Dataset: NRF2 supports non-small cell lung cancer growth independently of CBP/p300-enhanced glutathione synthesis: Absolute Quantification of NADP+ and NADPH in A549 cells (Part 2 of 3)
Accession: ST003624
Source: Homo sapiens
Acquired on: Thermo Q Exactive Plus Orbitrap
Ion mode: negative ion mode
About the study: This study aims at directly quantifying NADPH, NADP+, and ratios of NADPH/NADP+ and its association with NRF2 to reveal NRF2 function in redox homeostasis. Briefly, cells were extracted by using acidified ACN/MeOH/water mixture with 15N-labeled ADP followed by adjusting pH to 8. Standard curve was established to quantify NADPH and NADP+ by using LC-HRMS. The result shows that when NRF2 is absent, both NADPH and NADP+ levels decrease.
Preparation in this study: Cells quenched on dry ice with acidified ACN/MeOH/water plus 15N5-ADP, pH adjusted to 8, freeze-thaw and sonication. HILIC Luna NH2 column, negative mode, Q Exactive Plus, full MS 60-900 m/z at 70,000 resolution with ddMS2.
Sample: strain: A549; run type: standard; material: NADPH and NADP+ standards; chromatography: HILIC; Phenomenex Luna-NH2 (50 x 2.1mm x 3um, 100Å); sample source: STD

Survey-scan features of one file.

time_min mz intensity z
0.23 94.981 9.0e5 -
0.23 157.054 9.4e4 -
0.23 216.977 2.8e4 -
0.24 172.082 5.0e5 -
0.24 76.970 3.9e5 -
0.25 416.977 3.5e4 -
0.25 208.073 2.8e4 -
0.25 501.134 5.8e4 -
0.25 674.942 3.0e4 -
0.26 574.965 3.7e4 -
0.26 216.983 5.5e4 -
0.26 248.080 4.2e4 -
0.26 191.035 3.0e4 -
0.26 298.157 2.9e4 -
0.26 461.292 2.9e4 -
0.27 66.011 3.6e4 -
0.27 236.185 3.5e4 -
0.27 347.999 3.3e4 -
0.27 216.974 3.2e4 -
0.27 228.205 3.1e4 -
0.28 732.984 4.0e4 -
0.28 487.977 3.7e4 -
0.28 151.041 3.0e4 -
0.28 225.114 2.8e4 -
0.28 150.004 5.0e4 -
0.28 285.047 4.6e4 -
0.28 203.029 3.6e4 -
0.29 216.980 4.9e4 -
0.29 172.063 3.4e4 -
0.29 441.018 2.9e4 -
0.29 257.240 2.7e4 -
0.29 551.937 3.1e4 -
0.29 241.171 3.0e4 -
0.29 385.002 2.9e4 -
0.29 216.967 2.8e4 -
0.30 157.054 8.5e4 -
0.30 597.945 3.8e4 -
0.30 540.002 3.1e4 -
0.30 172.040 3.0e4 -
0.30 690.972 2.8e4 -
0.30 285.271 3.7e4 -
0.30 460.988 3.6e4 -
0.30 135.021 3.4e4 -
0.30 525.307 3.3e4 -
0.30 157.994 3.3e4 -
0.30 160.912 3.2e4 -
0.30 340.203 2.8e4 -
0.31 211.099 2.9e4 -
0.31 94.981 9.8e5 -
0.31 198.955 3.4e4 -
0.31 103.040 3.2e4 -
0.31 201.979 2.9e4 -
0.32 248.978 7.4e4 -
0.32 221.046 3.3e4 -
0.32 126.997 2.9e4 -
0.33 288.909 3.5e4 -
0.33 163.040 3.1e4 -
0.33 62.986 3.0e4 -
0.33 304.142 2.7e4 -
0.33 94.981 9.7e5 -
0.33 61.021 1.1e5 -
0.33 157.054 7.8e4 -
0.33 154.954 4.1e4 -
0.33 624.915 3.5e4 -
0.33 336.964 3.1e4 -
0.34 135.971 1.2e6 -
0.34 695.313 1.0e6 1
0.34 73.030 5.8e5 -
0.34 76.970 3.8e5 -
0.34 172.110 4.6e4 -
0.34 119.062 4.0e4 -
0.34 191.035 2.8e4 -
0.35 678.296 4.5e4 -
0.35 209.155 3.8e4 -
0.35 156.069 2.8e4 -
0.35 272.013 2.7e4 -
0.36 76.970 3.5e5 -
0.36 242.176 1.8e5 -
0.36 681.297 7.2e4 -
0.36 165.056 4.0e4 -
0.36 559.953 4.0e4 -
0.36 71.040 3.3e4 -
0.36 201.031 3.2e4 -
0.36 283.256 3.1e4 -
0.36 172.103 8.3e4 -
0.36 216.972 5.3e4 -
0.36 238.994 4.5e4 -
0.36 234.983 3.5e4 -
0.36 88.041 2.9e4 -
0.37 141.013 6.0e5 -
0.37 564.345 4.2e4 -
0.37 103.040 3.0e4 -
0.38 157.054 5.7e4 -
0.38 485.313 4.9e4 -
0.38 274.060 4.1e4 -
0.38 209.045 2.8e4 -
0.38 311.099 6.7e5 -
0.38 461.116 1.2e5 -
0.38 217.026 7.1e4 -
0.38 525.344 4.7e4 -
0.38 472.957 3.2e4 -
0.38 525.308 3.0e4 -
0.38 215.995 2.9e4 -
0.39 372.121 1.9e5 -
0.39 216.983 8.6e4 -
0.39 460.989 5.0e4 -
0.39 71.039 4.6e4 -
0.39 217.996 4.4e4 -
0.39 66.011 3.8e4 -
0.39 214.968 3.1e4 -
0.39 480.957 6.2e4 -
0.39 201.979 4.2e4 -
0.39 203.030 3.9e4 -
0.40 141.012 5.6e5 -
0.40 373.117 1.2e5 -
0.40 141.026 9.2e4 -
0.40 376.998 7.6e4 -
0.40 300.026 6.9e4 -
0.40 216.980 6.1e4 -
0.40 204.983 4.3e4 -
0.40 155.033 3.5e4 -
0.40 371.120 8.2e5 -
0.40 141.023 4.8e5 -
0.40 373.046 2.0e5 -
0.40 312.099 1.5e5 -
0.40 74.989 1.0e5 -
0.40 321.063 7.2e4 -
0.40 574.966 4.5e4 -
0.41 374.245 7.7e5 1
0.41 538.999 2.8e5 1
0.41 359.015 2.0e5 1
0.41 141.025 1.9e5 -
0.41 315.075 1.8e5 -
0.41 91.022 1.4e5 -
0.41 205.160 1.2e5 -
0.41 614.986 1.1e5 -
0.41 524.983 7.5e4 -
0.41 173.013 6.9e4 -
0.41 315.058 5.4e4 -
0.41 119.035 5.2e4 -
0.41 537.344 5.2e4 -
0.41 365.032 4.8e4 -
0.41 65.016 4.5e4 -
0.41 74.991 3.9e4 -
0.41 314.078 1.9e5 -
0.41 442.980 1.5e5 -
0.41 449.291 4.3e4 -
0.41 173.082 3.8e4 -
0.41 138.020 2.8e4 -
0.42 313.079 1.1e6 -
0.42 297.047 5.2e5 -
0.42 434.266 2.8e5 1
0.42 300.080 2.2e5 -
0.42 155.002 2.0e5 -
0.42 445.187 1.3e5 -
0.42 91.021 1.1e5 -
0.42 298.047 1.1e5 -
0.42 441.018 8.0e4 -
0.42 359.048 5.0e4 -
0.42 151.007 4.7e4 -
0.42 417.322 4.7e4 -
0.42 459.002 4.3e4 -
0.42 343.170 4.2e4 -
0.42 207.030 3.5e4 -
0.42 94.981 8.7e5 -
0.42 285.065 6.9e5 1
0.42 299.025 2.3e5 -
0.42 301.078 1.9e5 -
0.42 445.200 1.7e5 -
0.42 221.049 1.3e5 -
0.42 497.313 9.0e4 -
0.42 74.989 7.9e4 -
0.42 166.041 7.2e4 -
0.42 421.155 6.1e4 -
0.42 383.015 4.9e4 -
0.42 216.934 4.3e4 -
0.42 74.033 3.8e4 -
0.42 295.155 3.4e4 -
0.43 165.041 6.9e5 -
0.43 149.010 6.8e5 -
0.43 177.077 1.6e5 -
0.43 282.066 1.4e5 -
0.43 141.029 8.8e4 -
0.43 217.024 8.6e4 -
0.43 150.009 8.2e4 -
0.43 221.155 7.9e4 -
0.43 270.974 5.4e4 -
0.43 201.021 5.4e4 -
0.43 102.056 4.0e4 -
0.43 509.313 3.2e4 -
0.43 242.039 9.0e4 -
0.43 71.039 5.5e4 -
0.43 210.008 4.6e4 -
0.43 485.312 4.4e4 -
0.43 203.030 4.3e4 -
0.44 161.046 6.6e4 -
0.44 301.060 6.3e4 -
0.44 167.038 4.5e4 -
0.44 214.914 4.1e4 -
0.44 73.030 6.0e5 -
